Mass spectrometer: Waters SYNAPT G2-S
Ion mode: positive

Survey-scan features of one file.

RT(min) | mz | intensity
7.29 | 160.043 | 1.8e4
7.29 | 676.386 | 1.6e4
7.29 | 503.193 | 1.6e4
7.29 | 249.110 | 1.3e4
7.29 | 279.170 | 1.1e4
7.29 | 645.299 | 1.0e4
7.29 | 622.315 | 9.6e3
7.31 | 199.144 | 2.8e4
7.31 | 794.399 | 1.1e4
7.32 | 535.284 | 1.7e4
7.32 | 370.137 | 1.6e4
7.32 | 607.821 | 1.5e4
7.32 | 431.249 | 1.4e4
7.34 | 201.123 | 1.2e4
7.34 | 546.276 | 1.2e4
7.36 | 362.168 | 2.0e5
7.36 | 277.118 | 8.6e4
7.36 | 428.179 | 2.5e4
7.36 | 166.086 | 1.4e4
7.36 | 552.289 | 1.3e4
7.36 | 116.071 | 1.3e4
7.36 | 384.150 | 1.2e4
7.36 | 340.186 | 1.2e4
7.38 | 299.100 | 1.1e5
7.38 | 518.293 | 5.0e4
7.38 | 496.312 | 3.3e4
7.38 | 231.113 | 2.1e4
7.38 | 120.081 | 1.2e4
7.38 | 614.321 | 9.4e3
7.39 | 679.327 | 1.3e4
7.39 | 615.311 | 9.9e3
7.41 | 211.144 | 3.9e5
7.41 | 475.239 | 9.5e3
7.41 | 532.250 | 9.0e3
7.41 | 233.126 | 8.9e3
7.43 | 575.129 | 7.2e4
7.46 | 577.224 | 2.3e4
7.46 | 416.094 | 1.6e4
7.46 | 160.043 | 1.6e4
7.46 | 382.194 | 1.6e4
7.46 | 447.244 | 1.5e4
7.46 | 385.152 | 9.0e3
7.47 | 475.325 | 1.1e5
7.47 | 360.212 | 3.6e4
7.47 | 481.212 | 2.4e4
7.47 | 453.343 | 1.6e4
7.47 | 229.118 | 1.3e4
7.47 | 493.227 | 9.6e3
7.49 | 245.128 | 9.9e4
7.49 | 267.110 | 3.3e4
7.51 | 613.340 | 1.1e4
7.52 | 879.358 | 2.6e4
7.52 | 479.211 | 1.8e4
7.52 | 868.367 | 1.5e4
7.54 | 508.239 | 5.0e4
7.54 | 530.221 | 1.6e4
7.54 | 573.267 | 1.2e4
7.54 | 621.285 | 1.1e4
7.54 | 313.116 | 8.9e3
7.56 | 309.126 | 9.3e3
7.58 | 364.184 | 1.8e5
7.58 | 386.165 | 2.1e4
7.58 | 342.202 | 1.4e4
7.58 | 132.102 | 1.2e4
7.59 | 481.175 | 1.5e4
7.61 | 245.128 | 1.5e5
7.61 | 396.153 | 4.4e4
7.61 | 267.110 | 3.9e4
7.61 | 311.139 | 1.6e4
7.61 | 451.218 | 1.4e4
7.61 | 595.380 | 9.2e3
7.61 | 333.120 | 8.7e3
7.63 | 677.222 | 2.4e4
7.63 | 597.396 | 1.5e4
7.63 | 374.171 | 1.2e4
7.63 | 570.348 | 1.1e4
7.63 | 479.248 | 9.7e3
7.64 | 461.236 | 1.2e4
7.68 | 394.196 | 7.2e4
7.68 | 416.179 | 2.2e4
7.70 | 463.113 | 2.6e4
7.70 | 422.174 | 2.0e4
7.70 | 537.150 | 1.7e4
7.70 | 306.121 | 1.1e4
7.71 | 515.168 | 8.6e4
7.71 | 440.148 | 3.4e4
7.71 | 229.141 | 1.6e4
7.71 | 462.130 | 1.1e4
7.71 | 497.158 | 1.1e4
7.71 | 698.275 | 1.1e4
7.71 | 550.247 | 9.3e3
7.73 | 309.199 | 7.9e4
7.73 | 398.168 | 2.4e4
7.73 | 683.192 | 1.0e4
7.75 | 424.153 | 3.6e4
7.75 | 694.448 | 2.8e4
7.75 | 716.430 | 2.1e4
7.76 | 213.160 | 1.2e4
7.79 | 441.184 | 1.7e4
7.79 | 428.181 | 1.5e4
7.79 | 410.137 | 1.2e4
7.79 | 627.285 | 9.3e3
7.79 | 146.062 | 9.0e3
7.81 | 160.042 | 1.0e6
7.81 | 375.098 | 6.5e5
7.81 | 331.108 | 5.7e5
7.81 | 335.105 | 4.3e5
7.81 | 174.058 | 1.6e5
7.81 | 263.121 | 1.1e5
7.81 | 217.064 | 9.4e4
7.81 | 253.131 | 8.5e4
7.81 | 114.037 | 7.9e4
7.81 | 128.053 | 4.9e4
7.81 | 220.042 | 2.7e4
7.81 | 391.071 | 2.1e4
7.81 | 347.082 | 2.0e4
7.81 | 177.102 | 1.8e4
7.81 | 189.069 | 1.6e4
7.81 | 218.055 | 1.3e4
7.81 | 292.100 | 1.2e4
7.81 | 194.081 | 1.1e4
7.81 | 307.111 | 9.6e3
7.83 | 309.126 | 5.5e6
7.83 | 353.116 | 4.7e6
7.83 | 1019.791 | 2.9e4
7.83 | 816.235 | 2.7e4
7.83 | 1020.042 | 2.7e4
7.83 | 816.435 | 2.4e4
7.83 | 397.080 | 1.8e4
7.83 | 749.186 | 1.7e4
7.83 | 816.636 | 1.6e4
7.83 | 1020.543 | 1.3e4
7.83 | 815.834 | 1.1e4
7.83 | 776.407 | 8.8e3
7.83 | 142.032 | 8.7e3
7.84 | 816.035 | 2.5e4
7.84 | 463.113 | 8.6e3
7.86 | 378.199 | 2.8e4
7.86 | 842.443 | 1.6e4
7.86 | 842.643 | 1.5e4
7.86 | 842.242 | 1.2e4
7.86 | 164.107 | 1.1e4
7.86 | 842.842 | 1.0e4
7.88 | 357.087 | 8.1e4
7.88 | 176.070 | 9.3e3
7.88 | 969.771 | 9.3e3
7.91 | 454.109 | 8.4e4
7.91 | 527.210 | 2.5e4
7.91 | 397.182 | 1.6e4
7.91 | 274.092 | 1.4e4
7.91 | 424.153 | 1.2e4
7.91 | 505.228 | 9.9e3
7.96 | 291.133 | 2.5e4
7.96 | 472.150 | 2.2e4
7.96 | 450.168 | 1.9e4
7.96 | 116.070 | 1.6e4
8.07 | 1197.105 | 5.8e4
8.07 | 1173.817 | 5.5e4
8.07 | 1168.383 | 2.1e4
8.22 | 1190.299 | 5.0e4
8.22 | 1114.968 | 2.3e4
8.22 | 1198.928 | 2.0e4
8.40 | 1198.091 | 7.8e4
8.40 | 1190.368 | 4.6e4
8.40 | 1155.710 | 3.3e4
8.40 | 1112.699 | 3.0e4
8.44 | 1170.860 | 4.0e4
8.48 | 1109.564 | 3.9e4
8.48 | 1128.261 | 2.6e4
8.52 | 366.139 | 2.1e4
8.52 | 1077.314 | 1.3e4
8.54 | 657.233 | 1.0e5
8.55 | 861.853 | 9.9e3
8.57 | 357.087 | 2.6e6
8.57 | 176.070 | 5.1e5
8.57 | 198.052 | 3.2e5
8.57 | 313.097 | 8.7e4
8.57 | 182.024 | 6.6e4
8.57 | 114.037 | 6.6e4
8.57 | 373.061 | 4.3e4
8.57 | 335.105 | 3.9e4
8.57 | 307.110 | 2.6e4
8.57 | 1190.555 | 2.4e4
8.57 | 379.069 | 2.3e4
8.57 | 181.073 | 2.2e4
8.57 | 329.092 | 2.0e4
8.57 | 354.090 | 1.5e4
8.59 | 160.043 | 2.2e5
8.59 | 1077.064 | 2.9e4
8.66 | 1181.514 | 5.8e4
8.67 | 1100.805 | 4.3e4
8.76 | 1069.793 | 7.7e4
8.82 | 1170.507 | 3.3e4
8.87 | 1194.367 | 5.0e4
8.89 | 1119.584 | 3.7e4
9.06 | 1189.647 | 4.3e4
9.10 | 1114.997 | 3.9e4
9.10 | 1083.239 | 1.5e4
9.19 | 353.229 | 8.9e3
9.21 | 335.105 | 4.0e4
9.35 | 431.275 | 2.7e4
9.40 | 1148.600 | 2.2e4
9.45 | 414.299 | 2.6e4
9.58 | 1153.470 | 2.6e4
9.60 | 1161.565 | 3.0e4
9.63 | 1131.369 | 3.0e4
9.72 | 1057.554 | 2.1e4
9.74 | 1198.380 | 2.8e4
9.79 | 282.279 | 3.2e4
9.82 | 1181.610 | 4.3e4
9.90 | 409.174 | 2.5e4
9.94 | 437.193 | 2.9e5
9.94 | 453.167 | 4.5e4
9.95 | 415.211 | 2.4e4
9.97 | 540.289 | 1.5e4
9.97 | 562.303 | 1.0e4
9.99 | 881.486 | 4.7e4
9.99 | 452.237 | 4.0e4
9.99 | 925.511 | 3.6e4
9.99 | 474.250 | 3.6e4
9.99 | 496.264 | 2.9e4
9.99 | 518.276 | 2.0e4
10.00 | 1101.954 | 4.8e4
10.00 | 837.460 | 4.5e4
10.00 | 430.224 | 3.0e4
10.00 | 793.434 | 2.5e4
10.00 | 749.407 | 1.5e4
10.00 | 408.211 | 1.1e4
10.00 | 705.381 | 1.0e4
10.11 | 337.234 | 2.6e4
10.11 | 293.208 | 1.5e4
10.17 | 437.192 | 1.4e5
10.17 | 453.166 | 1.8e4
10.17 | 415.210 | 1.3e4
10.17 | 1134.012 | 8.6e3
10.20 | 1158.397 | 2.6e4
10.32 | 402.356 | 1.0e4
10.38 | 1072.390 | 1.6e4
10.39 | 1144.032 | 2.2e4
10.41 | 241.177 | 4.4e4
10.41 | 510.292 | 2.9e4
10.49 | 568.338 | 6.1e4
10.49 | 590.320 | 5.7e4
10.52 | 544.338 | 2.7e4
10.52 | 566.320 | 2.5e4
10.56 | 1196.177 | 3.2e4
10.59 | 524.308 | 2.0e4
10.59 | 569.341 | 9.6e3
10.66 | 592.335 | 1.2e4
10.68 | 570.354 | 1.1e4
10.70 | 1077.301 | 1.2e4
10.71 | 1088.015 | 1.7e4
10.78 | 546.354 | 1.8e4
10.80 | 568.336 | 1.8e4
10.83 | 504.339 | 1.6e4
10.84 | 538.323 | 3.0e5
10.84 | 554.297 | 4.1e4
10.84 | 516.341 | 2.4e4
10.91 | 1178.739 | 2.3e4
10.91 | 625.335 | 8.8e3
10.93 | 365.135 | 1.6e4
10.96 | 526.281 | 8.7e3
10.98 | 504.268 | 1.1e4
11.00 | 482.255 | 1.1e4
11.00 | 941.520 | 1.0e4
11.02 | 897.495 | 1.6e4
11.02 | 522.354 | 1.6e4
11.02 | 544.336 | 1.4e4
11.02 | 460.242 | 1.1e4
11.03 | 853.468 | 2.8e4
11.05 | 809.443 | 4.4e4
11.05 | 421.231 | 3.1e4
11.05 | 1129.075 | 1.3e4
11.07 | 765.417 | 6.5e4
11.07 | 405.260 | 2.3e4
11.07 | 361.234 | 1.5e4
11.07 | 449.286 | 1.3e4
11.08 | 335.125 | 9.5e4
11.08 | 721.390 | 7.8e4
11.08 | 552.339 | 1.3e4
11.08 | 716.435 | 9.1e3
11.10 | 677.364 | 7.9e4
11.10 | 672.409 | 8.5e3
11.12 | 633.338 | 5.7e4
11.14 | 589.312 | 2.3e4
11.14 | 538.324 | 1.6e4
11.16 | 545.286 | 1.1e4
11.20 | 301.140 | 5.7e4
11.28 | 552.339 | 1.2e4
11.42 | 815.511 | 1.4e4
11.42 | 419.250 | 1.3e4
11.44 | 771.485 | 2.6e4
11.44 | 397.237 | 9.8e3
11.46 | 727.459 | 4.6e4
11.47 | 683.433 | 6.2e4
11.47 | 678.477 | 1.1e4
11.50 | 639.407 | 8.8e4
11.50 | 634.451 | 1.5e4
11.50 | 655.380 | 1.0e4
11.52 | 595.381 | 8.0e4
11.52 | 590.425 | 1.4e4
11.52 | 611.355 | 9.1e3
11.54 | 566.355 | 5.1e4
11.54 | 582.329 | 2.2e4
11.55 | 551.355 | 5.8e4
11.57 | 507.329 | 3.8e4
11.57 | 463.302 | 2.9e4
11.59 | 419.276 | 2.0e4
11.69 | 368.424 | 1.2e4
11.72 | 309.203 | 4.2e4
11.79 | 321.240 | 1.2e4
11.86 | 605.423 | 1.2e4
11.87 | 561.397 | 1.9e4
11.89 | 517.370 | 1.8e4
11.92 | 473.344 | 1.4e4
11.94 | 429.318 | 1.4e4
11.94 | 385.292 | 1.4e4
11.94 | 341.266 | 8.7e3
11.98 | 589.428 | 1.0e4
11.99 | 303.232 | 5.4e4
12.06 | 545.402 | 9.7e3
12.10 | 279.232 | 4.2e4
12.21 | 390.123 | 9.0e3
12.24 | 311.256 | 1.5e4
12.33 | 329.247 | 1.5e5
12.33 | 369.207 | 3.9e4
12.33 | 373.211 | 1.6e4
12.38 | 531.387 | 9.7e3
12.40 | 637.305 | 3.6e5
12.40 | 659.287 | 3.4e5
12.40 | 675.261 | 1.2e5
12.40 | 371.167 | 1.8e4
12.40 | 581.242 | 1.7e4
12.40 | 487.360 | 1.3e4
12.40 | 727.274 | 9.4e3
12.43 | 443.334 | 1.2e4
12.51 | 305.247 | 2.0e5
12.51 | 287.236 | 2.2e4
12.51 | 349.211 | 2.0e4
12.51 | 327.217 | 1.6e4
12.56 | 282.279 | 2.1e4
12.60 | 637.427 | 1.1e4
12.62 | 331.263 | 1.3e5
12.62 | 375.227 | 9.8e3
12.63 | 593.401 | 1.7e4
12.65 | 563.354 | 1.1e4
12.65 | 413.266 | 1.1e4
12.67 | 263.237 | 2.0e5
12.67 | 245.226 | 7.4e4
12.67 | 325.211 | 5.2e4
12.67 | 303.217 | 4.6e4
12.67 | 549.375 | 2.7e4
12.67 | 337.167 | 1.6e4
12.67 | 319.194 | 1.5e4
12.68 | 505.349 | 4.0e4
12.68 | 461.323 | 2.3e4
12.70 | 323.257 | 1.8e4
12.95 | 307.263 | 3.7e4
13.27 | 333.278 | 1.0e4
13.38 | 369.351 | 2.4e5
13.38 | 760.584 | 1.3e5
13.38 | 271.263 | 1.0e5
13.38 | 834.599 | 3.7e4
13.38 | 361.269 | 3.0e4
13.38 | 320.243 | 2.5e4
13.38 | 301.211 | 2.3e4
13.38 | 810.599 | 2.0e4
13.38 | 812.613 | 1.8e4
13.38 | 184.073 | 1.5e4
13.38 | 734.568 | 1.2e4
13.38 | 295.194 | 1.2e4
13.38 | 811.637 | 1.2e4
13.38 | 784.580 | 1.1e4
13.38 | 395.219 | 1.0e4
13.38 | 537.394 | 9.1e3
13.38 | 813.639 | 8.6e3
13.39 | 785.628 | 8.8e3
13.54 | 265.252 | 1.9e5
13.54 | 247.242 | 5.2e4
13.54 | 346.259 | 3.1e4
13.54 | 327.227 | 1.9e4
13.54 | 305.232 | 1.8e4
13.54 | 321.210 | 1.3e4
13.54 | 806.568 | 1.1e4
13.54 | 283.263 | 9.4e3
13.88 | 198.940 | 1.3e4
13.90 | 214.917 | 1.2e4
13.93 | 782.566 | 2.4e4
13.93 | 832.581 | 9.8e3
14.12 | 1150.784 | 2.8e4
14.15 | 657.234 | 2.7e4
14.15 | 1113.638 | 1.2e4
14.28 | 1183.133 | 2.5e4
14.54 | 128.951 | 1.3e4
